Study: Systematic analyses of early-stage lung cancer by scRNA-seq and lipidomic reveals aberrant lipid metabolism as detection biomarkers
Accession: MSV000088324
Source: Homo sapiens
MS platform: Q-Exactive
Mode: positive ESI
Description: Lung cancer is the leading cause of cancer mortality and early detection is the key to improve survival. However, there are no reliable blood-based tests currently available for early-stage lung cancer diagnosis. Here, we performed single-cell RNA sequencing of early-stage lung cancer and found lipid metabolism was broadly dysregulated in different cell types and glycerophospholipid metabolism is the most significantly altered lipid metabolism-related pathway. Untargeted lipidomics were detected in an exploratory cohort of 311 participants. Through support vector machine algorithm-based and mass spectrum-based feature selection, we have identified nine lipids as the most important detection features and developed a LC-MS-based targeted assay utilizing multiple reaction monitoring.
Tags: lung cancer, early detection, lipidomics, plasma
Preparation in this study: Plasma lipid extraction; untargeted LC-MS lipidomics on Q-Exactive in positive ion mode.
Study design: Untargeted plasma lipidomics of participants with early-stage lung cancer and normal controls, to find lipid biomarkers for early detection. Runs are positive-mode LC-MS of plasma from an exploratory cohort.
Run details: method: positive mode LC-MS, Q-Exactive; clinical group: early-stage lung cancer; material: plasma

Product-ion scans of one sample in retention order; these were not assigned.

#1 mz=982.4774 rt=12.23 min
71.0735: 2%; 86.0970: 23%
98.9847: 3%; 104.1072: 3%
125.0000: 12%; 184.0735: 100%
185.0766: 4%; 923.5570: 2%
924.5257: 2%; 946.5063: 2%
982.4880: 9%

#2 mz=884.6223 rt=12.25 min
86.0971: 15%; 125.0001: 8%
184.0735: 100%; 185.0771: 3%
826.5723: 17%; 827.5760: 6%

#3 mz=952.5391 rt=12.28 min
86.0971: 21%; 125.0001: 13%
184.0736: 100%; 185.0773: 7%
952.5408: 9%

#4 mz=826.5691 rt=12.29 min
60.0816: 4%; 86.0971: 19%
104.1075: 2%; 125.0001: 11%
184.0736: 100%; 185.0774: 3%
826.5719: 9%

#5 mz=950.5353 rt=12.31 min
71.0737: 2%; 86.0971: 21%
125.0001: 13%; 184.0736: 100%
185.0772: 6%; 950.5378: 10%

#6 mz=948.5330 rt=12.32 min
86.0971: 19%; 125.0001: 11%
184.0735: 100%; 185.0773: 4%
912.5602: 3%; 948.5338: 9%

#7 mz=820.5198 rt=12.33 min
60.0816: 4%; 71.0737: 2%
86.0971: 26%; 125.0001: 12%
162.9560: 5%; 184.0736: 100%
185.0773: 3%; 761.4530: 5%

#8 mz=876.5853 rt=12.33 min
86.0971: 19%; 125.0001: 10%
184.0736: 100%; 185.0771: 4%
876.5864: 8%

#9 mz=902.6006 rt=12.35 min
86.0971: 20%; 104.1076: 2%
125.0001: 10%; 184.0736: 100%
185.0773: 5%; 902.5936: 6%

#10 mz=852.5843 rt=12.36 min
60.0816: 3%; 86.0971: 19%
125.0002: 10%; 184.0735: 100%
185.0772: 3%; 852.5889: 11%

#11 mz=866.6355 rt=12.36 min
60.0816: 3%; 86.0971: 17%
125.0000: 9%; 184.0735: 100%
185.0771: 4%; 808.5854: 15%
809.5891: 6%

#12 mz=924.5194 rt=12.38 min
86.0970: 20%; 125.0000: 12%
184.0735: 100%; 185.0770: 6%
924.5243: 13%

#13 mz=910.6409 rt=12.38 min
86.0971: 19%; 125.0001: 9%
184.0736: 100%; 185.0772: 4%
852.5885: 16%; 853.5921: 6%

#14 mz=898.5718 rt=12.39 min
71.0735: 3%; 86.0971: 33%
91.9314: 4%; 95.0858: 3%
104.1075: 3%; 125.0001: 11%
146.9818: 15%; 184.0735: 100%
185.0769: 5%; 647.5021: 2%
679.5265: 15%; 680.5275: 5%
715.5865: 7%; 782.5697: 2%
830.5703: 5%; 839.4698: 5%
898.5687: 11%

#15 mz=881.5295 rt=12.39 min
86.0971: 21%; 125.0001: 11%
146.9819: 3%; 184.0735: 100%
185.0772: 6%; 808.5825: 3%

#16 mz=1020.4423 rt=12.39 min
71.0735: 2%; 86.0971: 24%
98.9847: 3%; 125.0001: 14%
184.0735: 100%; 185.0772: 8%

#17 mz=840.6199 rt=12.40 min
60.0816: 3%; 86.0971: 15%
125.0001: 8%; 184.0735: 100%
185.0775: 3%; 782.5698: 15%
783.5715: 4%

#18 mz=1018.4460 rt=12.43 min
86.0971: 21%; 125.0001: 13%
184.0736: 100%; 185.0772: 6%

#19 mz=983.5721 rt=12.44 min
86.0971: 18%; 125.0001: 12%
184.0737: 100%; 185.0770: 5%
924.5167: 4%; 925.5284: 6%
926.5297: 5%

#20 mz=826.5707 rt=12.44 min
60.0817: 4%; 86.0971: 19%
125.0001: 10%; 184.0736: 100%
185.0773: 3%; 826.5732: 10%

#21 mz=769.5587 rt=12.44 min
60.0816: 3%; 86.0971: 20%
125.0001: 10%; 146.9820: 5%
184.0736: 100%; 185.0771: 4%
758.5707: 3%; 769.5636: 2%

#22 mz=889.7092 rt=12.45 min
86.0971: 18%; 125.0001: 9%
184.0736: 100%; 185.0775: 3%
629.5509: 6%; 630.5557: 2%
758.5704: 13%; 759.5756: 4%

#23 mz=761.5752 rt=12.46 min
60.0816: 4%; 86.0971: 19%
87.1003: 5%; 125.0001: 11%
184.0735: 100%; 185.0771: 28%
186.0779: 15%; 761.5797: 5%

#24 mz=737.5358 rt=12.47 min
60.0816: 3%; 86.0971: 15%
104.1075: 4%; 125.0001: 8%
184.0735: 100%; 185.0774: 3%
280.2635: 2%; 554.4705: 14%
555.4742: 3%; 737.5353: 5%

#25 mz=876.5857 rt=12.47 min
86.0971: 17%; 125.0002: 10%
184.0736: 100%; 185.0774: 3%
876.5867: 8%

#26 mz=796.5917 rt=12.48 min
60.0816: 3%; 86.0971: 23%
125.0001: 11%; 162.9560: 4%
184.0736: 100%; 185.0768: 4%
737.4558: 3%; 796.5898: 8%

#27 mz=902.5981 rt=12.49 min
86.0971: 22%; 125.0000: 10%
184.0736: 100%; 185.0773: 4%
902.6056: 8%

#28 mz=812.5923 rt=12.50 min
60.0816: 4%; 86.0971: 18%
125.0000: 10%; 184.0735: 100%
185.0771: 8%; 186.0781: 3%
812.5936: 8%

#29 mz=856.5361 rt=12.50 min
60.0816: 3%; 86.0971: 19%
125.0001: 10%; 184.0735: 100%
185.0772: 4%; 784.5854: 7%
785.5898: 2%; 820.5609: 2%
856.5388: 3%

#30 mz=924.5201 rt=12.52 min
86.0971: 20%; 125.0001: 11%
184.0735: 100%; 185.0771: 6%
924.5239: 14%
